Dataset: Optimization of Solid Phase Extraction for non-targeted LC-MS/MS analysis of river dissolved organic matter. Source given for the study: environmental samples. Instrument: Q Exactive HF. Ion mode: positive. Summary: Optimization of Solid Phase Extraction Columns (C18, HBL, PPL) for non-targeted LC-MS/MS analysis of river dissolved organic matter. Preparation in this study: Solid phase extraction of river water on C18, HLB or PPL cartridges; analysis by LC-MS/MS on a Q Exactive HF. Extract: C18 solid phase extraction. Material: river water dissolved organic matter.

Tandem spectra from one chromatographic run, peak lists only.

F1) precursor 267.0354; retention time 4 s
**>33%** 229.0016	91.0578	73.0474
**8-33%** 267.0340	265.0195	252.9834	227.0228
**<8%** 251.0045	248.9926	247.0121	225.0427	219.8842	219.8582	211.0270	61.0114

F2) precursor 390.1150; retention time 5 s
**>33%** 285.0456	283.0305
**8-33%** 301.0408	218.2578
**<8%** 285.0112	282.9972	269.0135	266.9991	172.9471	111.9478	73.0474

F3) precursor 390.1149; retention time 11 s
**>33%** 285.0457	283.0305
**8-33%** 269.0135
**<8%** 303.3470	303.3116	301.0417	299.0645	285.0113	267.0346	266.9993

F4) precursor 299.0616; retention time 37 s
**>33%** 299.0615
**8-33%** 283.0299
**<8%** 285.0279	267.0003	165.8491	102.1062

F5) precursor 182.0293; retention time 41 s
**>33%** 159.0131
**8-33%** 144.9975	130.9818	116.9664
**<8%** 175.0080	156.9972	98.9555	80.9455

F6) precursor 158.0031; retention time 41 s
**>33%** 125.0027	106.9923
**8-33%** 97.0080	78.9976
**<8%** 148.0184	113.0598	72.0814

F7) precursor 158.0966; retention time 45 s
**>33%** 158.0965	125.0027
**8-33%** 106.9922	97.0080	78.9976
**<8%** 148.0186	129.9865	116.0708	113.0602	72.0816	55.9350

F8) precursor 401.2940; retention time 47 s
**>33%** 74.0970
**8-33%** 303.3369	183.1617
**<8%** 366.4275	126.0380	90.9169	78.0508	77.8849	54.9925

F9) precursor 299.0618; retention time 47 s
**>33%** 299.0623
**8-33%** 283.0309	220.1930
**<8%** 285.0288	281.0530	267.0001	193.1234	89.9796

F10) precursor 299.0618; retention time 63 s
**>33%** 299.0619
**8-33%** 283.0309	218.7941
**<8%** 281.0516	266.9981	218.8177	73.0471

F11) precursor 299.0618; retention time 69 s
**>33%** 299.0616
**8-33%** 283.0288	281.0523	218.8020
**<8%** 92.1277	91.0577	73.0472

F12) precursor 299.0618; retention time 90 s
**>33%** 299.0615
**8-33%** 285.0272	283.0295	220.1821
**<8%** 266.9998	87.8999

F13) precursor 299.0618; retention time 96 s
**>33%** 299.0617
**8-33%** 283.0305	219.7751	219.7500
**<8%** 285.0276	281.0530	129.8946

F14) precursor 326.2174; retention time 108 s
**>33%** 74.0970
**8-33%** 220.1191	57.0706
**<8%** 183.0076	76.9594

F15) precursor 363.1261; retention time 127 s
**>33%** 363.1236
**8-33%** 305.1202	221.9702
**<8%** 311.8682	240.8182	101.1232	74.1015	74.0971

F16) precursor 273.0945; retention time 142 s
**>33%** 273.0944
**8-33%** 224.4077
**<8%** 152.5659	114.5213	93.7207	67.5440	62.6440

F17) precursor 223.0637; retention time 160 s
**>33%** 223.0612	207.0322	205.0619	177.0569	91.0575	73.0654	73.0473	55.0183
**8-33%** 89.0596

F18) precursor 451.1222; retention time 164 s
**>33%** 451.1194	331.1721
**8-33%** 393.1736
**<8%** 371.1641	335.1675	205.7866	142.9378	94.9146

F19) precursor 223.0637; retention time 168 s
**>33%** 223.0633	209.0104	207.0327	205.0616	177.0899
**8-33%** 163.0873	71.0930

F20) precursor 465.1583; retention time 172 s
**>33%** 465.1514	407.1514	385.1440
**8-33%** 349.1452	261.0945
**<8%** 385.0380	373.2955	303.3200	284.6952	146.8632

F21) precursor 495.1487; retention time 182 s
**>33%** 495.1463
**8-33%** 437.1974	375.1982
**<8%** 379.1945	352.8351	142.9383	117.9956	98.0071	74.0968	55.0154

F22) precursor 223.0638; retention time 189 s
**>33%** 223.0606	205.0833	205.0626	163.0740	135.0807	109.0649	91.0579
**8-33%** 177.0907	177.0545	164.0445	137.0593	121.0646	107.0857	69.0340	63.0082

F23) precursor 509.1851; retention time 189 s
**>33%** 509.1835	451.1772
**8-33%** 393.1721
**<8%** 442.4845	293.3072	148.8826	132.1025	125.1174	74.0970

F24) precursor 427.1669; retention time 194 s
**>33%** 112.1124
**8-33%** 363.1673	74.0970
**<8%** 175.8746	69.8867

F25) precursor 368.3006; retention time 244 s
**>33%** 74.0970
**8-33%** 103.0757	59.0499	57.0706

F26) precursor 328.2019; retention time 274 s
**>33%** 237.1021	194.0964	74.0971
**8-33%** 192.0804
**<8%** 310.1102	57.0705

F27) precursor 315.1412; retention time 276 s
**>33%** 315.1412
**8-33%** 297.1495	297.1153	269.1547	269.1194	241.1227	227.1071	218.1657
**<8%** 257.1380	251.1432	251.1074	213.1285	209.1329	199.1117	195.1172	171.1173	155.0851	149.0602	145.1016	119.0858	107.0857	93.0702

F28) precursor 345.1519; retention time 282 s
**>33%** 345.1501	273.1664	273.1300
**<8%** 299.1286	287.1455	215.1249

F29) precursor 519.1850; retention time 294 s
**>33%** 519.1835
**8-33%** 405.1165	74.0969
**<8%** 304.0865	303.3275	153.0541	149.0952	147.0800	135.0811	133.1009	96.9198	95.0858	95.0489	72.9478

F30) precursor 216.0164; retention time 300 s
**>33%** 216.0163	166.0195
**8-33%** 165.0117

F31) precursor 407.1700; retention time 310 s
**>33%** 286.0266
**8-33%** 318.0526	258.0313
**<8%** 389.1570	364.0941	361.1652	346.0815	343.1518	297.1479	269.1519	227.1054	213.1278	201.0908	175.0746	161.0605	159.0806	143.0849	123.0806	119.0859	109.0654	95.0861	74.0970

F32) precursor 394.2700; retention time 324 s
**>33%** 74.0970
**8-33%** 218.1324	57.0706
**<8%** 313.1425	303.3221	286.0268	275.1740	168.1014	150.0916

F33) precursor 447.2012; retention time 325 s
**>33%** 375.1989
**8-33%** 389.2148	317.1943	74.0970
**<8%** 403.1763	402.7173	396.8971	313.1441	303.3237	179.0697	175.0759	173.0968	170.1058	161.0963	139.0751	135.0799	121.0650	109.0653	72.0770

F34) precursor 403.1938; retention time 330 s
**>33%** 331.1677
**8-33%** 331.2076	273.1662
**<8%** 385.1632	357.1695	345.1837	311.1603	231.0806	151.0741	135.0793	107.0855

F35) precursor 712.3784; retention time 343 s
**>33%** 123.0111
**8-33%** 167.0372	141.0214	89.0601
**<8%** 255.0905	211.0637	133.0860	73.0653	59.0497

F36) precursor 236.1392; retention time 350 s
**>33%** 236.1398
**8-33%** 218.1534
**<8%** 218.1904	218.1301	190.1301	168.1127	150.0921	145.0535	62.8848

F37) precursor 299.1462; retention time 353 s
**>33%** 299.1462
**8-33%** 281.1541	281.1192	271.1673	271.1348	253.1582	253.1221	239.1424	239.1069	225.1267	219.1225	211.1475	211.1123	197.1327	183.1156	173.0961	159.1163	157.1017	155.0855	145.1015	121.1008	119.0857

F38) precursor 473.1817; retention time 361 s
**>33%** 473.1797
**8-33%** 303.3331	243.1195	219.1506	219.1259	74.0968
**<8%** 430.1127	429.1518	384.1216	363.9205	185.0960	159.0809	126.9700	109.0651	105.0695	99.0444	81.0703	79.0213	71.0494	69.0340

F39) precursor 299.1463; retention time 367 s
**>33%** 299.1456	281.1542	281.1161	253.1593	253.1213	239.1064	225.1273	219.1604	211.1123	197.1316	183.1165	155.0856	143.0854	133.1016	107.0861	105.0702	95.0863
**8-33%** 211.1470	173.0950	147.0808	131.0854	93.0703

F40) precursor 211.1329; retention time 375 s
**>33%** 211.1305	153.0910	123.0805
**8-33%** 193.1223	183.1170	169.1006	165.1268	155.0853	151.1118	147.1167	125.0963	123.1167	119.0858	111.0440	109.0651	107.0855	105.0700	95.0857	81.0701	71.0495	69.0703	67.0547

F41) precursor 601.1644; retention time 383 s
**>33%** 601.1633	528.1347	504.1363
**8-33%** 513.1109	473.1540	472.1432	458.1300	103.0395	74.0971
**<8%** 573.1687	555.1550	542.1420	540.1336	514.1203	499.0914	490.1223	235.2021	203.8016	112.9955

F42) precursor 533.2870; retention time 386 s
**>33%** 461.1820	460.1978	74.0971
**8-33%** 199.0863
**<8%** 461.1117	133.1014	125.0582	121.1009	115.1500	113.0592	93.0692	61.9504	57.0704

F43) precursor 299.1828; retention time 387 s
**>33%** 299.1842
**8-33%** 281.1547	253.1583
**<8%** 281.1177	253.1920	253.1233	239.1438	225.1633	225.1271	211.1109	197.1327	197.0946	187.1112	183.1166	169.1007	159.1169	157.1010	121.1011	119.0860	109.1018	107.0857	81.0702

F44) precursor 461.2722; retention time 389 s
**>33%** 461.2769	389.2532
**<8%** 331.2088	303.3277	203.1078	161.0965	159.1177	133.1020	131.0452	123.0805	119.0862	93.0705	74.0970	57.0706

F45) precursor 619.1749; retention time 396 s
**>33%** 619.1726	528.1350
**8-33%** 601.1638	575.1827	557.1760	517.1422	504.1369	473.1621	472.1445
**<8%** 602.1745	545.1724	529.1414	514.1199	502.1524	445.1196	74.0970	59.0499

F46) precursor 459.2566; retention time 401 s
**>33%** 459.2569	387.2353
**<8%** 387.2924	209.0437	139.1124	119.0850	107.0855	74.0969

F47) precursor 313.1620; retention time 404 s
**>33%** 295.2017	225.1597
**8-33%** 313.1615
**<8%** 267.2061	267.1380

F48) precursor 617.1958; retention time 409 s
**>33%** 585.1686	512.1398
**8-33%** 541.1783	513.1540	483.1382	219.1617
**<8%** 617.1980	526.1539	525.1479	498.1270	497.1544	469.1197	303.3265	171.1161	150.0082	119.0855	118.8353	113.9468	101.0491	61.0071

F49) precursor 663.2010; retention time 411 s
**>33%** 663.2007	517.1432
**8-33%** 590.1737	473.1542
**<8%** 645.1921	603.1821	589.1619	587.1852	575.1468	545.1733	544.1669	529.1452	518.1556	512.1389	503.1299	502.1142	499.1348	489.1144	486.1618	445.1210	218.9238	74.0969

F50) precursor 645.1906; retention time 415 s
**>33%** 645.1902	512.1407
**8-33%** 486.1612	217.7961
**<8%** 585.1833	557.1358	513.1511	499.1291	497.1231	411.1930	391.0781	346.9337	303.3228	237.1640	219.1046	149.0970	81.0701	74.0965	56.9032

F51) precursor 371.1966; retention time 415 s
**>33%** 297.1960	209.1284	160.1122	117.0701	110.0968
**8-33%** 353.1871	206.1171	138.0912
**<8%** 353.1375	325.1844	285.0083	215.7637	133.1016	119.0855	109.1015	105.0695	95.0857	91.0583	56.0501

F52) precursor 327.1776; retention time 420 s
**>33%** 327.1787
**8-33%** 281.1535	225.0906
**<8%** 309.1472	267.1769	267.1389	253.1573	253.1233	239.1437	235.1476	225.1283	223.1480	197.0962	188.8752	183.1177	169.1011	157.1004	121.1015	105.0697	98.9842	93.0699	69.0702

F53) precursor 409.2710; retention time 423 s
**>33%** 74.0970
**8-33%** 235.0966	207.0914	57.0706
**<8%** 59.0496

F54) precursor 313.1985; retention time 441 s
**>33%** 313.1970
**8-33%** 295.1698	295.1325	267.1748	219.0394	219.0162	180.0051	107.0857	95.0865
**<8%** 267.1388	255.1004	253.1582	225.1275	211.1118	198.0158	197.1324	197.0966	185.0954	147.1174	135.0801	121.1018	109.1008

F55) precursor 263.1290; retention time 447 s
**>33%** 210.0913	194.0966	193.0886	192.0810	165.0699
**8-33%** 263.1289	235.1226	234.1160	220.8463	220.0985	219.0915	218.0970	208.1121	206.0841	205.0763	191.0716	190.0647	180.0805	178.0780	167.0857	152.0619
**<8%** 217.0876

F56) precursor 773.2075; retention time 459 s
**>33%** 773.2076
**8-33%** 653.2546	217.1876	217.1616
**<8%** 441.1864	303.3394	274.0225	235.7328	85.9095	71.9478	62.9234

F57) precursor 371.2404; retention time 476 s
**>33%** 371.2412
**<8%** 173.1328	159.1174	107.0866	95.0860	91.0579	73.0476

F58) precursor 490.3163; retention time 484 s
**>33%** 74.0970
**8-33%** 57.0707
**<8%** 303.3340	302.9102	185.0955

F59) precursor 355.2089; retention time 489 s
**>33%** 355.2068
**8-33%** 245.1522	213.1636	199.1479	179.0339	161.1322	159.1167	145.1015	133.1012	121.1015	119.0858	107.0853	105.0702	95.0857	93.0699	91.0575	81.0701
**<8%** 303.3179	147.1160	135.1163	109.1010	69.0704

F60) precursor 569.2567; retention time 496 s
**>33%** 569.2555	59.0499
**8-33%** 131.0702
**<8%** 303.3448	117.1052	74.0972
